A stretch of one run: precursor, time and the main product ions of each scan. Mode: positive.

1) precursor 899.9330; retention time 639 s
(577.5143,0.060) (599.5037,0.357) (600.5065,0.654) (601.5215,1.000) (602.5236,0.923) (603.5352,0.331) (604.5296,0.079) (864.7560,0.074) (881.9142,0.067) (882.7668,0.534)

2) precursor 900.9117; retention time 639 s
(356.3883,0.034) (510.5612,0.059) (579.5358,0.037) (599.5042,0.063) (601.5208,1.000) (602.5224,0.021) (603.5358,0.555) (627.5366,0.028) (865.7684,0.020) (883.7783,0.162)

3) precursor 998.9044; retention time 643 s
(88.1130,0.125) (564.6373,0.078) (565.6663,0.020) (601.5185,0.042) (603.5352,0.144) (605.5269,0.026) (606.5693,0.021) (617.5559,0.069) (913.7337,0.026) (998.9035,1.000)

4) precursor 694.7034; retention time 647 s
(281.2805,0.047) (323.3286,0.090) (337.3485,0.067) (370.3539,0.142) (371.3557,0.070) (379.3919,0.078) (579.5356,0.782) (634.6663,0.046) (676.7027,0.356) (694.7103,1.000)

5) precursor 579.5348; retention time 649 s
(301.1409,0.596) (579.5346,1.000)

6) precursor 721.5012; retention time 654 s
(59.0618,0.041) (184.0760,0.019) (204.1802,0.013) (369.3415,0.018) (606.5548,0.290) (623.5085,0.023) (704.6165,0.012) (704.6502,0.030) (704.7361,0.030) (721.5105,1.000)

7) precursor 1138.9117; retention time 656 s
(414.2749,0.012) (459.2501,0.056) (502.2906,0.498) (752.5578,0.335) (1138.9144,1.000)

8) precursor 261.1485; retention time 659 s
(98.9757,1.000) (141.0009,0.244) (142.0350,0.466) (159.0281,0.259) (159.0415,0.104) (201.0268,0.467) (201.0634,0.554) (242.9659,0.192) (244.1255,0.129)

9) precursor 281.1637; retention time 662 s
(121.0274,0.039) (122.0307,0.026) (123.0327,0.029) (149.0226,0.544) (150.0261,0.806) (151.0282,1.000) (205.0855,0.038) (206.0874,0.073) (207.0911,0.183) (281.1661,0.220)

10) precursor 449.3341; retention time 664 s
(59.0637,0.521) (241.0689,0.013) (449.3407,1.000)

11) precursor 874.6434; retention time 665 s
(184.0732,0.049) (575.5020,0.692) (577.5175,0.491) (594.6884,0.041) (595.6876,0.053) (601.5177,0.564) (603.5337,0.173) (689.6450,1.000) (857.7580,0.093) (874.6439,0.374)

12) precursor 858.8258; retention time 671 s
(184.0736,0.109) (559.5457,0.273) (561.5616,0.425) (563.5867,0.033) (580.6688,0.034) (587.5773,0.045) (673.6204,0.040) (738.5783,0.034) (841.8041,0.083) (858.8245,1.000)

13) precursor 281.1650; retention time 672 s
(121.0286,0.044) (122.0314,0.029) (123.0330,0.029) (149.0231,0.573) (150.0264,0.821) (151.0279,1.000) (205.0863,0.036) (206.0893,0.069) (207.0923,0.180) (281.1651,0.215)

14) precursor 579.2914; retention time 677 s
(301.1416,1.000) (579.2946,0.170)

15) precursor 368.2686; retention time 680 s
(88.1124,1.000) (89.1158,0.455) (90.1180,0.062) (102.1284,0.030) (199.9672,0.068) (281.0969,0.050) (323.3107,0.024) (326.3404,0.024) (351.2241,0.031) (368.2687,0.682)

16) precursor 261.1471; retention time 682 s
(98.9741,1.000) (99.9793,0.141) (119.0318,0.160) (140.0053,0.347) (149.0220,0.089) (158.9956,0.554) (159.9930,0.278) (160.0406,0.742) (177.0716,0.293) (261.1473,0.990)

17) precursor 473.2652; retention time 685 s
(59.0634,0.150) (88.1096,0.045) (194.9986,0.025) (195.0711,0.017) (305.1358,0.021) (361.1839,0.023) (413.0421,0.037) (413.2604,0.376) (414.2751,0.122) (473.2653,1.000)

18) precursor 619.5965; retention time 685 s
(71.0892,0.014) (340.3925,0.029) (619.6013,1.000)

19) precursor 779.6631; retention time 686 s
(222.0474,0.031) (389.2965,0.034) (411.3331,0.070) (474.3364,0.040) (621.7138,0.027) (743.4660,0.106) (744.6183,0.240) (744.6645,0.061) (777.2012,0.027) (779.6622,1.000)

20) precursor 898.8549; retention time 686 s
(599.5043,0.107) (601.5175,0.154) (620.7072,1.000) (881.7318,0.022) (881.7625,0.067)

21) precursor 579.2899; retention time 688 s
(301.1416,1.000) (579.2945,0.156)

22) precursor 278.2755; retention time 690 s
(98.9755,0.122) (121.0292,0.039) (149.0227,1.000) (158.0119,0.278) (205.0854,0.205) (218.0697,0.029)

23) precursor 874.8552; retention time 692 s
(184.0722,0.045) (533.5287,0.026) (575.5029,0.438) (575.5731,0.037) (577.5178,0.260) (601.5147,0.349) (603.5330,0.102) (603.6077,0.131) (689.6433,1.000) (857.7585,0.053)

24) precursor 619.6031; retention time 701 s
(57.0741,0.006) (88.1116,0.010) (339.3774,0.005) (340.3912,0.008) (341.3886,0.016) (341.4010,0.009) (351.3272,0.005) (525.9146,0.015) (559.2434,0.024) (619.6024,1.000)

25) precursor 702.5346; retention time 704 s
(265.2559,0.054) (311.2565,0.083) (313.2763,0.421) (339.2892,1.000) (364.2627,0.481) (390.2814,0.262) (419.2527,0.137) (419.2745,0.078) (561.5234,0.439) (604.5237,0.069)

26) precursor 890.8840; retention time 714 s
(533.5327,0.049) (547.5439,0.104) (561.5613,0.128) (575.5781,0.050) (591.6068,0.235) (603.6055,0.050) (605.6212,0.060) (617.6210,0.100) (619.6377,0.236) (890.8912,1.000)

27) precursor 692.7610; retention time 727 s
(300.3258,0.049) (301.1416,0.111) (302.1448,0.072) (328.3573,0.791) (370.4043,0.069) (413.2663,0.240) (414.2679,0.379) (454.4989,0.044) (577.5193,0.279) (692.7639,1.000)

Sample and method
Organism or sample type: Mus musculus
Strain: C57BL/6
Treatment: high-fat diet plus streptozotocin
Material: dorsal root ganglia
Time: 24 weeks of age
Data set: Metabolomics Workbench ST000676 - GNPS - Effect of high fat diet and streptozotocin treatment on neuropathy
